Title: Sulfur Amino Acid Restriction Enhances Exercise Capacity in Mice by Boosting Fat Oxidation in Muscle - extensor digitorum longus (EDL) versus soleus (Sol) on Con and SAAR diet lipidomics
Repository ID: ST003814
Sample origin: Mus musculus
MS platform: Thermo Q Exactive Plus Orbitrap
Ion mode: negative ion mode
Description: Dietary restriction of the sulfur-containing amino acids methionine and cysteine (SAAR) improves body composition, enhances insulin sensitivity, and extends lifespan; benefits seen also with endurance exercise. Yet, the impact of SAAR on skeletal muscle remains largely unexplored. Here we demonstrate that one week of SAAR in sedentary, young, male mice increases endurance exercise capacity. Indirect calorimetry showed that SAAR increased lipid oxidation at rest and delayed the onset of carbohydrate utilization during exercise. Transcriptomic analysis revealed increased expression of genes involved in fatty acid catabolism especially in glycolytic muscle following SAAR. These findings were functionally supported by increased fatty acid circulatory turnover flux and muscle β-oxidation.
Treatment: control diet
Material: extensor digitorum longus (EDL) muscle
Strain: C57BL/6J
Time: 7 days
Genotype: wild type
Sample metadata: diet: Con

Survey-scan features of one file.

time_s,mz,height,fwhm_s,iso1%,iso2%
874,397.226,2.0e5,6,-,-
874,692.561,1.8e5,30,-,-
874,750.669,1.5e5,17,-,-
874,744.595,1.4e5,8,-,-
874,271.228,1.4e5,29,-,-
874,693.552,1.4e5,26,-,-
876,718.935,1.1e6,11,-,-
876,726.638,1.0e6,15,-,-
876,605.588,5.4e5,8,41,-
876,473.283,5.1e5,17,28,-
876,411.384,3.4e5,11,-,-
876,241.217,3.1e5,21,-,-
876,603.440,3.1e5,8,-,-
876,862.596,3.0e5,25,-,-
876,751.531,3.0e5,8,-,-
876,547.473,2.1e5,7,-,-
876,437.379,1.7e5,22,-,-
876,495.478,1.7e5,11,-,-
876,638.287,1.6e5,10,-,-
876,686.571,1.6e5,10,-,-
876,749.666,1.5e5,6,-,-
876,817.308,1.4e5,10,-,-
876,679.981,1.4e5,25,-,-
876,702.617,1.4e5,19,-,-
876,662.969,1.3e5,22,-,-
877,806.594,1.1e6,18,39,-
877,856.607,5.0e5,10,57,-
877,718.613,3.8e5,46,-,-
877,288.031,3.3e5,46,-,-
878,802.538,1.2e6,10,63,-
878,294.179,1.8e5,32,-,-
878,798.529,1.4e5,6,-,-
878,215.092,1.4e5,21,-,-
880,878.592,8.4e5,11,61,-
880,870.564,4.8e5,8,-,-
880,895.580,2.8e5,12,-,-
880,896.583,2.6e5,7,39,-
881,536.505,6.9e5,11,38,-
881,770.567,5.1e5,18,-,-
881,582.511,1.3e5,7,-,-
881,754.541,1.3e5,6,-,-
881,676.986,1.3e5,17,-,-
881,997.866,1.2e5,14,-,-
883,550.390,6.5e5,8,44,-
883,561.453,5.0e5,10,37,-
883,721.671,4.0e5,14,63,-
883,779.544,3.4e5,10,33,-
883,679.627,2.0e5,14,-,-
883,863.602,1.5e5,14,-,-
884,449.436,5.0e5,12,32,-
884,890.638,5.0e5,18,-,-
884,561.326,3.4e5,10,46,-
884,686.515,2.3e5,11,44,-
884,649.615,2.1e5,12,-,-
884,453.395,2.1e5,12,-,-
884,650.497,2.0e5,8,-,-
884,640.553,1.6e5,10,-,-
884,846.405,1.3e5,7,-,-
884,454.369,1.3e5,7,-,-
884,486.055,1.3e5,7,-,-
885,788.624,2.0e5,14,66,-
885,735.686,1.9e5,17,46,-
885,804.294,1.8e5,11,-,-
885,488.052,1.5e5,7,-,-
885,730.617,1.5e5,11,-,-
887,778.595,7.2e5,12,62,15
887,926.609,7.1e5,17,52,22
887,820.563,5.0e5,17,-,-
887,381.229,4.7e5,10,-,-
887,794.569,4.6e5,7,-,-
887,854.592,3.7e5,10,63,-
887,273.135,3.4e5,10,-,-
887,441.250,3.0e5,8,-,-
887,871.575,2.3e5,12,58,-
887,683.594,2.2e5,10,-,-
887,867.660,1.9e5,11,-,-
887,747.686,1.8e5,14,-,-
887,725.640,1.4e5,14,-,-
887,647.598,1.3e5,7,-,-
888,918.622,8.4e5,7,60,21
888,950.609,8.0e5,8,62,20
888,535.356,7.3e5,15,39,31
888,621.474,6.8e5,8,40,-
888,369.301,6.8e5,10,20,-
888,864.578,5.4e5,12,-,-
888,830.532,3.9e5,8,49,-
888,797.603,3.3e5,43,58,-
888,771.574,2.1e5,17,-,-
888,671.574,2.1e5,11,-,-
888,847.578,1.9e5,11,-,-
888,793.627,1.6e5,8,-,-
888,729.358,1.4e5,7,-,-
890,802.595,9.3e5,8,63,-
890,720.355,7.1e5,10,41,-
890,813.597,6.4e5,46,61,23
890,819.570,3.8e5,12,-,-
890,521.494,2.4e5,7,-,-
890,751.693,2.0e5,46,-,-
890,495.442,1.8e5,12,-,-
890,552.343,1.8e5,8,-,-
890,705.642,1.5e5,8,-,-
890,523.510,1.5e5,8,-,-
890,509.494,1.4e5,21,-,-
890,835.740,1.2e5,12,-,-
891,725.670,4.2e5,49,-,-
891,707.656,3.2e5,12,44,-
891,799.691,2.9e5,8,44,-
891,551.341,2.8e5,14,-,-
891,689.647,2.8e5,28,45,-
891,705.674,1.6e5,33,-,-
891,460.330,1.5e5,14,-,-
891,721.645,1.5e5,14,-,-
891,742.667,1.4e5,11,-,-
892,891.641,3.0e5,15,-,-
892,712.529,2.6e5,8,40,-
892,683.603,2.1e5,8,-,-
892,597.473,1.9e5,12,-,-
892,857.591,1.8e5,8,-,-
892,627.304,1.5e5,4,-,-
892,731.694,1.3e5,11,-,-
894,503.265,4.3e5,10,31,-
894,449.254,4.1e5,14,33,-
894,723.505,3.7e5,10,-,-
894,608.526,2.5e5,10,-,-
894,930.537,1.6e5,8,-,-
894,888.711,1.6e5,6,-,-
894,397.226,1.3e5,10,-,-
895,890.465,8.8e5,10,56,27
895,676.513,5.5e5,12,46,-
895,525.416,3.5e5,8,45,-
895,962.419,1.5e5,8,-,-
896,892.653,4.8e5,7,74,-
896,798.545,4.0e5,11,-,-
896,845.460,3.8e5,10,41,50
896,968.420,3.0e5,11,-,-
896,965.421,2.9e5,10,91,63
896,701.358,1.9e5,6,-,-
896,700.605,1.8e5,6,-,-
898,790.852,7.9e5,8,-,-
898,598.541,7.4e5,10,40,-
898,555.536,4.2e5,35,-,-
898,728.356,3.8e5,11,-,-
898,619.603,3.2e5,37,44,-
898,789.574,3.0e5,12,-,-
898,601.517,2.8e5,7,-,-
898,700.355,2.5e5,8,-,-
898,340.203,2.3e5,17,-,-
898,829.536,2.2e5,11,55,-
898,353.200,2.1e5,17,-,-
898,493.463,1.9e5,30,-,-
898,531.442,1.8e5,8,-,-
898,636.637,1.4e5,7,-,-
898,970.422,1.2e5,8,-,-
899,561.452,7.4e5,11,-,-
899,674.513,6.5e5,14,40,-
899,767.215,3.2e5,11,-,-
899,776.620,2.9e5,29,-,-
899,732.332,1.9e5,10,-,-
899,765.530,1.9e5,7,-,-
899,673.336,1.8e5,8,-,-
899,223.028,1.8e5,15,-,-
899,743.185,1.3e5,11,-,-
899,825.545,1.2e5,11,-,-
901,710.315,9.0e5,11,36,-
901,713.290,3.0e5,7,-,-
901,463.452,2.8e5,12,-,-
901,765.849,2.6e5,6,-,-
901,303.233,2.3e5,58,-,-
901,515.389,2.0e5,32,-,-
901,587.526,1.5e5,24,-,-
901,866.467,1.4e5,10,-,-
901,701.645,1.4e5,8,-,-
901,625.551,1.2e5,6,-,-
901,328.236,1.2e5,14,-,-
902,645.542,1.1e6,8,47,-
902,833.611,8.8e5,10,50,-
902,618.524,5.3e5,10,55,62
902,736.532,4.8e5,10,50,-
902,582.548,4.2e5,10,42,-
902,603.573,4.2e5,10,42,-
902,712.530,2.0e5,8,-,-
902,686.271,1.5e5,10,-,-
902,752.695,1.3e5,11,-,-
902,505.405,1.2e5,33,-,-
902,529.426,1.2e5,8,-,-
903,806.591,1.2e6,10,42,37
903,716.602,9.0e5,11,-,-
903,762.634,8.6e5,24,-,-
903,695.505,5.5e5,11,55,-
903,770.616,5.4e5,10,54,-
903,866.568,5.2e5,10,43,-
903,699.601,3.9e5,19,-,-
903,775.616,3.9e5,32,-,-
903,774.637,3.4e5,28,-,-
903,773.670,1.8e5,25,-,-
903,696.636,1.6e5,28,-,-
903,204.904,1.5e5,10,-,-
903,757.647,1.4e5,46,-,-
903,467.410,1.4e5,29,-,-
903,777.628,1.3e5,21,-,-
903,529.447,1.3e5,6,-,-
905,571.497,9.9e5,12,47,37
905,671.490,9.9e5,10,48,-
905,550.521,9.0e5,8,37,-
905,848.542,5.8e5,14,56,-
905,730.539,5.1e5,10,38,-
905,535.521,4.2e5,8,-,-
905,710.504,3.0e5,8,44,-
905,721.505,2.4e5,10,-,-
905,664.515,2.1e5,8,-,-
905,824.541,2.0e5,11,-,-
905,697.589,1.8e5,15,-,-
905,952.628,1.8e5,12,-,-
905,580.396,1.8e5,25,-,-
905,640.553,1.6e5,10,-,-
905,777.697,1.5e5,37,-,-
905,650.516,1.4e5,12,-,-
905,255.197,1.2e5,26,-,-
905,805.728,1.2e5,28,-,-
906,703.661,7.8e5,14,52,-
906,808.278,4.4e5,12,29,33
906,835.299,4.0e5,10,39,-
906,751.577,3.0e5,22,54,-
906,581.527,2.7e5,8,-,-
906,507.478,2.6e5,26,-,-
906,818.307,1.9e5,11,-,-
906,902.611,1.8e5,8,-,-
906,339.327,1.8e5,31,-,-
906,898.556,1.4e5,11,-,-
906,848.498,1.3e5,8,-,-
908,623.490,6.8e5,17,39,-
908,831.555,1.6e5,26,-,-
908,649.650,1.5e5,17,-,-
908,541.520,1.5e5,28,-,-
908,575.431,1.4e5,6,-,-
908,681.642,1.3e5,8,-,-
909,858.624,1.0e6,11,51,-
909,874.556,9.5e5,11,48,-
909,882.622,8.9e5,10,49,14
909,782.532,8.8e5,10,-,-
909,509.457,2.7e5,29,-,-
909,563.760,2.7e5,8,-,-
909,786.544,2.7e5,11,47,-
909,819.598,2.0e5,21,-,-
909,815.594,1.9e5,12,-,-
909,976.625,1.8e5,10,-,-
910,843.659,1.2e6,15,55,-
910,599.319,1.1e6,10,46,46
910,626.338,6.9e5,10,43,-
910,493.250,5.4e5,10,-,-
910,493.266,5.2e5,10,34,-
910,762.508,3.4e5,17,-,-
910,494.253,3.4e5,8,-,-
910,852.612,2.5e5,15,54,-
910,828.614,2.5e5,14,-,-
910,631.605,2.4e5,19,51,-
910,337.311,1.2e5,18,-,-
912,878.626,7.6e5,11,49,-
912,780.514,2.5e5,10,64,-
912,645.346,2.2e5,8,62,-
912,291.160,1.9e5,11,-,-
912,677.334,1.5e5,7,-,-
912,696.614,1.4e5,11,-,-
913,716.614,1.1e6,12,-,-
913,920.638,8.7e5,10,59,24
913,849.597,5.5e5,8,56,-
913,832.608,4.9e5,11,-,-
913,617.457,1.6e5,12,-,-
913,247.171,1.4e5,6,-,-
915,819.660,6.1e5,8,50,-
915,683.195,6.0e5,8,34,49
915,842.569,5.8e5,8,-,-
915,677.646,3.2e5,11,49,-
915,850.557,3.0e5,7,-,-
915,772.586,3.0e5,10,-,-
915,605.588,3.0e5,14,52,-
915,951.678,2.7e5,12,46,-
915,627.132,2.2e5,7,-,-
915,577.448,1.4e5,18,-,-
916,808.546,1.2e6,8,47,11
916,840.622,6.3e5,29,-,-
916,886.557,3.8e5,12,47,-
916,856.653,2.6e5,10,-,-
916,854.626,2.5e5,19,-,-
916,795.631,1.5e5,7,-,-
916,796.632,1.3e5,11,-,-
916,693.553,1.3e5,22,-,-
916,686.569,1.2e5,25,-,-
916,671.581,1.2e5,14,-,-
917,814.641,1.0e6,10,57,20
917,673.505,3.6e5,22,-,-
917,761.702,3.1e5,22,-,-
917,683.597,2.9e5,37,-,-
917,789.539,2.3e5,10,-,-
917,909.639,1.3e5,18,-,-
917,717.676,1.2e5,15,-,-
917,609.547,1.2e5,15,-,-
919,636.558,7.5e5,15,37,-
919,437.436,7.4e5,46,30,-
919,745.610,6.5e5,15,-,-
919,790.595,6.1e5,8,46,-
919,772.666,4.8e5,39,-,-
919,817.614,4.6e5,10,39,-
919,729.616,3.6e5,36,71,-
919,790.633,2.6e5,12,60,-
919,760.298,2.1e5,21,-,-
919,223.134,1.2e5,10,-,-
920,773.861,7.7e5,10,35,-
920,756.556,6.8e5,12,41,11
920,787.657,5.2e5,14,56,-
920,746.641,4.4e5,17,-,-
920,733.708,3.7e5,11,67,-
920,639.533,3.0e5,10,-,-
920,808.605,2.5e5,7,56,-
920,605.458,2.4e5,18,57,-
920,758.964,2.3e5,14,-,-
920,874.471,2.1e5,7,43,-
920,620.607,1.5e5,12,-,-
920,760.281,1.3e5,17,-,-
920,723.543,1.3e5,17,-,-
920,625.461,1.2e5,6,-,-
921,775.232,7.2e5,11,-,-
921,889.702,4.0e5,10,-,-
921,773.875,3.0e5,12,-,-
921,393.374,2.8e5,15,-,-
921,637.517,2.4e5,6,-,-
921,791.713,2.4e5,15,-,-
921,608.453,2.2e5,10,-,-
921,581.435,2.0e5,8,-,-
921,815.561,1.9e5,31,-,-
921,995.787,1.4e5,31,78,-
921,772.630,1.3e5,8,-,-
923,843.593,1.2e6,42,-,-
923,771.662,1.0e6,46,-,-
923,831.660,9.1e5,12,69,27
923,679.636,8.6e5,11,48,21
923,837.541,7.1e5,10,56,-
923,634.542,6.9e5,8,52,-
923,757.611,3.8e5,44,55,-
923,845.600,2.7e5,15,-,-
923,885.643,2.1e5,7,-,-
923,977.731,1.8e5,11,-,-
923,725.640,1.7e5,25,-,-
923,830.571,1.5e5,7,-,-
923,983.877,1.4e5,8,-,-
923,688.529,1.4e5,7,-,-
923,656.582,1.3e5,19,-,-
923,914.542,1.3e5,11,-,-
924,771.521,1.1e6,8,65,-
924,749.559,8.5e5,26,-,-
924,861.592,7.7e5,32,-,-
924,647.635,5.5e5,10,46,-
924,882.668,4.6e5,11,57,-
924,955.844,2.0e5,12,-,-
924,556.539,1.9e5,35,-,-
924,938.550,1.6e5,17,-,-
924,667.596,1.4e5,8,-,-
924,223.028,1.4e5,11,-,-
924,615.557,1.3e5,24,-,-
926,677.435,7.6e5,8,56,-
926,832.548,5.6e5,11,69,-
926,880.641,1.6e5,19,-,-
926,646.543,1.2e5,8,-,-
927,832.503,2.2e5,14,51,-
927,282.280,1.6e5,6,-,-
927,822.645,1.5e5,10,-,-
928,747.519,6.0e5,11,-,-
928,826.557,5.4e5,12,48,-
928,624.042,4.2e5,7,-,-
928,763.717,2.6e5,26,55,-
928,609.557,2.4e5,8,-,-
928,840.658,2.2e5,15,56,-
928,682.605,2.1e5,25,-,-
928,649.555,1.7e5,7,-,-
928,564.970,1.5e5,8,-,-
928,638.573,1.2e5,8,-,-
930,529.426,1.1e6,8,31,-
930,654.569,1.0e6,11,42,-
930,650.554,7.4e5,10,36,44
930,706.561,6.8e5,11,35,-
930,599.489,6.6e5,11,-,-
930,668.548,6.2e5,10,42,-
930,628.040,5.2e5,8,32,-
930,640.552,5.1e5,10,38,-
930,682.563,4.1e5,8,-,-
930,831.695,3.3e5,15,-,-
930,858.721,3.1e5,11,56,-
930,696.578,3.1e5,15,56,-
930,722.526,3.0e5,11,-,-
930,688.554,2.9e5,14,47,-
930,600.991,2.9e5,8,42,-
930,668.581,2.8e5,11,-,-
930,592.530,2.5e5,11,-,-
930,643.497,2.4e5,10,-,-
930,692.478,2.2e5,8,-,-
930,696.615,2.1e5,22,-,-
930,954.643,1.6e5,11,73,-
930,692.601,1.5e5,8,-,-
931,848.809,1.2e6,11,52,21
931,986.770,6.5e5,14,61,30
